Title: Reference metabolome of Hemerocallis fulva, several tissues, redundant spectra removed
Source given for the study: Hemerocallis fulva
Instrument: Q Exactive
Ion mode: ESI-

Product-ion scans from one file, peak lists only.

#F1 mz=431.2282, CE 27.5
{"mz": [59.012, 97.065, 123.080, 125.096, 126.099, 187.097, 188.099, 261.134, 431.228], "relInt": [218, 114, 65, 1000, 43, 924, 41, 193, 509]}

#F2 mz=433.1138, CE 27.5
{"mz": [59.012, 71.012, 93.033, 119.049, 121.028, 125.023, 151.003, 165.018, 193.014, 271.061, 313.072, 314.075, 343.082, 433.113], "relInt": [513, 104, 74, 378, 65, 141, 118, 106, 277, 104, 1000, 74, 248, 157]}

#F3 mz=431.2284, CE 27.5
{"mz": [59.012, 71.013, 85.028, 89.023, 101.023, 113.023, 371.207, 389.218], "relInt": [1000, 128, 47, 65, 67, 73, 62, 118]}

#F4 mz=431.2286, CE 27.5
{"mz": [59.012, 71.012, 101.023, 113.023, 161.045, 183.138, 227.128, 371.207], "relInt": [1000, 92, 57, 42, 61, 105, 127, 40]}

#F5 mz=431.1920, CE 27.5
{"mz": [59.012, 71.012, 73.028, 83.013, 83.049, 89.023, 99.044, 101.023, 113.023, 209.117, 261.134, 269.139, 431.190], "relInt": [1000, 97, 59, 48, 608, 44, 50, 83, 45, 91, 50, 286, 64]}

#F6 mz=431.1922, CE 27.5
{"mz": [59.013, 71.013, 85.028, 89.023, 99.044, 101.023, 113.023, 119.034, 189.127, 207.138, 251.129, 252.131, 431.192], "relInt": [1000, 292, 90, 258, 286, 149, 110, 89, 67, 332, 858, 57, 361]}

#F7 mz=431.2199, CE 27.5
{"mz": [78.958, 96.968, 152.995, 431.220], "relInt": [645, 69, 1000, 44]}

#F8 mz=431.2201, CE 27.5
{"mz": [78.958, 96.968, 152.995, 431.220], "relInt": [728, 63, 1000, 104]}

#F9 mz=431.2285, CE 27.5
{"mz": [59.013, 71.013, 85.028, 89.023, 101.023, 113.023, 257.082, 371.208, 389.218], "relInt": [1000, 143, 51, 84, 86, 73, 79, 44, 100]}

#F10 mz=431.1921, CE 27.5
{"mz": [59.012, 71.013, 85.028, 89.023, 99.044, 101.023, 113.023, 119.034, 207.138, 251.129, 252.132, 431.191], "relInt": [626, 271, 51, 299, 168, 146, 106, 105, 222, 1000, 76, 262]}

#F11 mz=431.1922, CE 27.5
{"mz": [59.013, 71.013, 85.028, 89.023, 99.044, 101.023, 113.023, 119.034, 189.127, 207.138, 251.129, 252.131, 431.192], "relInt": [1000, 292, 90, 258, 286, 149, 110, 89, 67, 332, 858, 57, 361]}

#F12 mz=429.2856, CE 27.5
{"mz": [59.013, 78.958, 152.995, 295.228], "relInt": [1000, 70, 80, 82]}

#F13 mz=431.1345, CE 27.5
{"mz": [59.013, 71.013, 143.049, 185.060, 191.056, 227.071, 228.074, 285.040], "relInt": [314, 44, 79, 125, 43, 1000, 65, 61]}

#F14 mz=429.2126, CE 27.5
{"mz": [59.012, 71.012], "relInt": [1000, 41]}

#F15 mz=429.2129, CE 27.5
{"mz": [59.013, 71.013, 73.028, 85.028, 89.023, 101.023, 113.023, 119.034, 179.055, 249.113], "relInt": [1000, 186, 44, 42, 210, 96, 81, 83, 43, 60]}

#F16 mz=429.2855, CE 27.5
{"mz": [59.012, 295.228], "relInt": [1000, 121]}

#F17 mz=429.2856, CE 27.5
{"mz": [59.013, 78.958, 152.995, 295.228], "relInt": [1000, 70, 80, 82]}

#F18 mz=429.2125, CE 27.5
{"mz": [59.013, 71.013], "relInt": [1000, 70]}

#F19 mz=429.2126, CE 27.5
{"mz": [59.012, 71.013, 73.028, 85.028, 89.023, 101.023, 113.023, 141.018, 151.003, 161.045, 191.055], "relInt": [1000, 156, 47, 55, 73, 75, 54, 43, 42, 50, 43]}

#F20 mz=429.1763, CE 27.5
{"mz": [59.013, 71.013, 73.028, 83.049, 101.023, 119.034], "relInt": [1000, 104, 55, 188, 104, 40]}

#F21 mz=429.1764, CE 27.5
{"mz": [59.013, 71.013, 85.028, 89.023, 101.023, 113.023, 119.034, 161.045, 161.133, 179.056, 205.123, 249.113, 429.175], "relInt": [1000, 351, 82, 411, 193, 169, 199, 40, 134, 71, 412, 373, 108]}

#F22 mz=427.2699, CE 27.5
{"mz": [59.013, 70.081, 78.958, 152.995, 367.136], "relInt": [1000, 61, 97, 102, 66]}

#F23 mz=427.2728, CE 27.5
{"mz": [59.013, 71.012, 91.039, 96.959, 135.044, 161.022, 220.146, 221.154, 222.158, 248.961, 251.092, 275.167, 344.945, 427.274], "relInt": [650, 58, 217, 62, 64, 58, 102, 1000, 68, 59, 89, 61, 68, 64]}

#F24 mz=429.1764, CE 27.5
{"mz": [59.012, 71.012, 85.028, 89.023, 99.044, 101.023, 113.023, 119.034, 143.034, 161.133, 179.055, 205.123, 249.113, 429.174], "relInt": [1000, 376, 78, 401, 49, 220, 150, 191, 40, 178, 63, 452, 658, 424]}

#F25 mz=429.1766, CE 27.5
{"mz": [59.012, 71.013, 85.028, 89.023, 99.044, 101.023, 113.023, 119.034, 143.034, 161.133, 179.055, 205.123, 249.113, 429.175], "relInt": [1000, 514, 77, 637, 80, 275, 207, 270, 44, 261, 76, 559, 682, 178]}

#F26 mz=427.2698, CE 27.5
{"mz": [59.012, 293.212], "relInt": [1000, 54]}

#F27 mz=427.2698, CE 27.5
{"mz": [59.012, 78.958, 152.995, 275.201], "relInt": [1000, 45, 89, 70]}

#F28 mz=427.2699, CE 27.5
{"mz": [59.013, 293.212], "relInt": [1000, 46]}

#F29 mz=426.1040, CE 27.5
{"mz": [72.992, 85.028, 93.033, 137.023, 163.039, 173.045, 178.050, 190.050, 191.055, 192.030, 216.030, 234.040, 252.051, 426.104], "relInt": [51, 86, 116, 41, 67, 94, 91, 61, 1000, 44, 82, 97, 71, 105]}

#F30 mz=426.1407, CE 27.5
{"mz": [59.012, 71.012, 73.028, 85.028, 89.023, 99.008, 101.023, 113.023, 125.023, 131.035, 161.045, 191.055, 233.066, 293.088], "relInt": [702, 1000, 164, 167, 838, 207, 233, 141, 375, 147, 170, 138, 273, 494]}

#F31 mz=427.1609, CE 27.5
{"mz": [59.013, 71.013, 73.028, 83.049, 85.028, 101.023, 113.023, 161.045], "relInt": [1000, 147, 74, 118, 40, 91, 43, 46]}

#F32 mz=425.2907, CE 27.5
{"mz": [59.013, 71.012, 90.932, 92.927, 183.138, 193.123, 195.138, 211.133, 213.149, 309.207, 315.269, 359.259, 377.269, 425.291], "relInt": [45, 18, 17, 18, 107, 17, 242, 355, 71, 40, 32, 27, 34, 1000]}

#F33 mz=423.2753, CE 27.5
{"mz": [165.128, 183.138, 184.142, 195.138, 213.149, 227.128, 361.275, 423.275], "relInt": [72, 1000, 51, 164, 135, 61, 114, 296]}

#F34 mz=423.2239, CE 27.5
{"mz": [59.013], "relInt": [1000]}

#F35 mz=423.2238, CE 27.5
{"mz": [59.012], "relInt": [1000]}

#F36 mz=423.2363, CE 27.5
{"mz": [59.012, 84.020, 97.028, 97.065, 171.102, 193.084, 193.122, 225.149, 233.116, 264.098, 279.121, 341.233, 342.237, 363.207], "relInt": [172, 149, 140, 172, 267, 323, 126, 154, 87, 211, 77, 1000, 145, 170]}

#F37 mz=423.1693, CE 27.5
{"mz": [58.995, 59.012, 71.012, 87.007, 102.985, 139.112, 219.050, 253.038, 423.169], "relInt": [148, 79, 60, 219, 1000, 61, 63, 800, 60]}

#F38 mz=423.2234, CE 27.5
{"mz": [59.012, 71.013, 73.028, 83.013, 85.028, 89.023, 99.007, 101.023, 113.023, 159.029, 161.045, 291.181, 292.185, 423.223], "relInt": [419, 725, 383, 155, 382, 141, 151, 755, 257, 57, 280, 1000, 81, 938]}

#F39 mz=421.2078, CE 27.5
{"mz": [59.012, 99.007], "relInt": [1000, 49]}

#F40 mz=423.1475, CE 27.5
{"mz": [59.012, 69.033, 71.013, 89.023, 137.096, 171.102, 183.138, 211.133, 255.069, 285.043, 299.058, 363.127, 405.264, 423.149], "relInt": [392, 166, 100, 118, 305, 120, 89, 1000, 432, 135, 671, 106, 115, 291]}

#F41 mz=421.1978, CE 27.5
{"mz": [59.012, 70.028, 72.008, 86.023, 96.044, 98.024, 124.076, 143.045, 144.029, 150.055, 167.082, 241.082, 259.093, 260.097], "relInt": [215, 70, 263, 45, 105, 92, 63, 70, 319, 66, 70, 316, 1000, 57]}

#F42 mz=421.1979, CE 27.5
{"mz": [59.012, 70.028, 72.008, 96.044, 98.024, 124.076, 143.045, 144.029, 150.055, 167.082, 179.082, 241.083, 259.093, 260.097], "relInt": [71, 72, 209, 102, 88, 50, 53, 291, 58, 61, 50, 308, 1000, 49]}

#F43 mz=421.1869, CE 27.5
{"mz": [59.013, 137.023, 138.031, 139.039, 151.039, 176.047, 177.055, 181.050, 195.065, 361.129, 373.166, 391.139, 406.163, 421.187], "relInt": [132, 261, 91, 140, 132, 87, 153, 116, 230, 95, 125, 126, 332, 1000]}

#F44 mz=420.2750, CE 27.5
{"mz": [121.028, 420.275], "relInt": [1000, 505]}

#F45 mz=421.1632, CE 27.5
{"mz": [59.013, 71.013, 73.028, 135.044, 144.029, 155.107, 173.045, 179.034, 191.056, 217.108, 259.093, 259.119, 319.063, 421.164], "relInt": [1000, 203, 154, 236, 133, 243, 156, 135, 184, 253, 264, 234, 129, 855]}

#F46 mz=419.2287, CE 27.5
{"mz": [59.012, 87.044], "relInt": [274, 1000]}

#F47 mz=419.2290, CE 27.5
{"mz": [59.012, 87.044], "relInt": [1000, 505]}

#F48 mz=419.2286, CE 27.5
{"mz": [59.012, 87.044], "relInt": [1000, 603]}

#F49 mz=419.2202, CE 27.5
{"mz": [59.012, 79.028, 82.087, 88.987, 89.990, 118.967, 120.036, 178.883, 191.968, 198.999], "relInt": [1000, 144, 150, 303, 138, 169, 157, 206, 164, 159]}

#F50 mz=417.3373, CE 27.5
{"mz": [107.049, 135.044, 161.060, 402.314, 417.337], "relInt": [116, 1000, 47, 110, 690]}

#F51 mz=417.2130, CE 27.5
{"mz": [58.005, 59.013, 71.013, 72.992, 85.028, 89.023, 99.044, 101.023, 113.023, 119.034, 143.034, 161.045, 179.056, 237.149], "relInt": [47, 1000, 629, 44, 121, 824, 166, 376, 246, 329, 68, 60, 140, 656]}

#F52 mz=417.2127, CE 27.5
{"mz": [59.012], "relInt": [1000]}

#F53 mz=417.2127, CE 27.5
{"mz": [59.012], "relInt": [1000]}

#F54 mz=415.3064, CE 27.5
{"mz": [59.013, 135.044], "relInt": [1000, 196]}

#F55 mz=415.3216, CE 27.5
{"mz": [279.234, 415.322], "relInt": [11, 1000]}

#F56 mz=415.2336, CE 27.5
{"mz": [59.012, 71.013], "relInt": [1000, 49]}

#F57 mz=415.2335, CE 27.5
{"mz": [59.012, 71.013, 73.028, 85.028, 89.023, 101.023, 113.023], "relInt": [1000, 108, 55, 45, 51, 86, 42]}

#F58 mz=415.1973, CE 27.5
{"mz": [59.012], "relInt": [1000]}

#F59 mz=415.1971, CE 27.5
{"mz": [59.012, 71.013], "relInt": [1000, 72]}

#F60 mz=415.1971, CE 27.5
{"mz": [59.013, 71.013, 73.028, 83.013, 85.028, 89.023, 101.023, 113.023, 119.034, 131.034, 161.045, 193.123, 373.186, 415.191], "relInt": [1000, 656, 586, 215, 114, 227, 641, 178, 84, 40, 114, 72, 78, 165]}

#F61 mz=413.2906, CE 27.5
{"mz": [59.013, 70.709], "relInt": [1000, 64]}

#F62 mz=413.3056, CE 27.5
{"mz": [59.012, 70.172, 341.306, 413.306], "relInt": [24, 13, 5, 1000]}

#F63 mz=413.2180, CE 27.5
{"mz": [59.012, 71.012, 85.028, 101.023, 371.207], "relInt": [1000, 82, 42, 61, 81]}

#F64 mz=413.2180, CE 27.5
{"mz": [59.012, 71.012], "relInt": [1000, 43]}

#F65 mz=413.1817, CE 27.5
{"mz": [59.012], "relInt": [1000]}

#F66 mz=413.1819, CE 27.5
{"mz": [59.013, 71.013, 73.028, 89.023, 101.023, 113.023], "relInt": [1000, 138, 94, 44, 90, 56]}

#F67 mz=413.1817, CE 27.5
{"mz": [59.012, 71.012], "relInt": [1000, 63]}

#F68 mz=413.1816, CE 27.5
{"mz": [59.012], "relInt": [1000]}

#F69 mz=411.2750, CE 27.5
{"mz": [59.012, 69.948, 69.953, 152.995, 162.878, 296.676], "relInt": [1000, 89, 100, 45, 42, 40]}

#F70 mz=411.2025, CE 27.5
{"mz": [59.013, 71.013, 73.028, 85.028, 89.023, 101.023, 113.023], "relInt": [1000, 188, 124, 44, 68, 125, 74]}

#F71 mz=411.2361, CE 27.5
{"mz": [59.012, 165.128, 171.102, 193.084, 211.133, 221.116, 229.144, 231.101, 233.115, 249.113, 251.114, 251.125, 329.233, 351.215], "relInt": [95, 182, 100, 180, 200, 84, 128, 77, 1000, 137, 238, 190, 445, 769]}

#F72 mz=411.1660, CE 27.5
{"mz": [59.012, 71.012, 89.023, 211.133, 285.171], "relInt": [1000, 65, 42, 54, 46]}

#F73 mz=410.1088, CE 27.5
{"mz": [59.012, 71.012, 72.992, 85.028, 93.033, 135.044, 165.055, 173.045, 174.055, 191.055, 200.035, 218.046, 236.056, 410.109], "relInt": [110, 61, 215, 92, 164, 132, 54, 172, 69, 1000, 91, 130, 338, 264]}

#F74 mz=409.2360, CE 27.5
{"mz": [78.958, 96.968, 152.995, 409.236], "relInt": [708, 57, 1000, 138]}

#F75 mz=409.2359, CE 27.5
{"mz": [78.958, 96.968, 152.995, 409.236], "relInt": [566, 52, 1000, 97]}

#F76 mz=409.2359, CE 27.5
{"mz": [78.958, 96.968, 152.995, 409.236], "relInt": [688, 57, 1000, 128]}

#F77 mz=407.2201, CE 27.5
{"mz": [78.958, 96.968, 152.995, 171.006], "relInt": [1000, 84, 810, 584]}

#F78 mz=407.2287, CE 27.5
{"mz": [59.013, 96.959, 194.927], "relInt": [1000, 56, 43]}

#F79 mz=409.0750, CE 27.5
{"mz": [59.012, 71.012, 75.007, 87.008, 89.023, 101.023, 113.023, 119.034, 141.018, 149.045, 179.055, 259.093, 321.082, 371.119], "relInt": [557, 720, 300, 635, 938, 700, 425, 247, 257, 921, 508, 325, 257, 1000]}

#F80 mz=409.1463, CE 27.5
{"mz": [59.012, 69.987, 69.991, 71.013, 72.992, 85.028, 89.023, 96.968, 131.034, 144.029, 149.045, 259.093, 293.086, 341.113], "relInt": [338, 263, 250, 399, 179, 147, 436, 256, 156, 143, 1000, 440, 168, 141]}

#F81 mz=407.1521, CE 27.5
{"mz": [59.013, 95.049, 103.919, 104.927, 113.059, 121.101, 141.091, 146.937, 257.048, 279.069, 286.051, 287.057, 363.162, 407.153], "relInt": [201, 27, 71, 31, 28, 51, 272, 54, 103, 54, 125, 30, 70, 1000]}

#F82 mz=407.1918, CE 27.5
{"mz": [59.012], "relInt": [1000]}

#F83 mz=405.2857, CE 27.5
{"mz": [59.012], "relInt": [1000]}

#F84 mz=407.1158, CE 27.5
{"mz": [59.012, 71.012, 103.919, 104.927, 130.943, 130.979, 132.958, 146.938, 148.953, 186.969, 190.099, 220.146, 350.045, 407.119], "relInt": [197, 200, 356, 64, 102, 95, 166, 65, 279, 1000, 70, 117, 95, 128]}

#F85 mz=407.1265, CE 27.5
{"mz": [59.012, 71.013, 78.958, 132.980, 149.060, 152.995, 174.992, 209.081, 210.086, 297.101, 299.119, 325.096, 326.099], "relInt": [784, 42, 73, 76, 269, 55, 209, 1000, 75, 101, 172, 852, 55]}

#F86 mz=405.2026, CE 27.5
{"mz": [57.033, 59.012, 71.013, 72.008, 73.028, 99.007, 100.039, 144.029, 150.055, 195.077, 209.081, 213.088, 225.088, 243.098], "relInt": [83, 350, 102, 240, 97, 99, 112, 967, 127, 190, 86, 121, 914, 1000]}

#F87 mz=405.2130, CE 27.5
{"mz": [59.012, 239.071, 267.066, 375.124], "relInt": [1000, 42, 48, 47]}

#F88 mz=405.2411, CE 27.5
{"mz": [59.012, 63.018, 71.914, 75.007, 78.958, 96.969, 152.995, 170.807, 399.405], "relInt": [545, 63, 63, 87, 570, 78, 1000, 73, 81]}

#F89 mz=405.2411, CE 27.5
{"mz": [59.013, 78.958, 152.995, 372.688], "relInt": [461, 536, 1000, 57]}

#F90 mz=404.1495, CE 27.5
{"mz": [58.028, 59.012, 74.023, 99.055, 128.034, 143.045, 160.006, 179.045, 191.055, 210.088, 254.078, 272.089, 288.067, 306.077], "relInt": [147, 100, 317, 266, 716, 1000, 249, 192, 154, 170, 239, 411, 117, 995]}

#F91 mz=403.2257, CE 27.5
{"mz": [59.012, 61.987, 78.958, 92.927, 136.000, 152.995, 311.723], "relInt": [733, 152, 794, 136, 122, 1000, 157]}
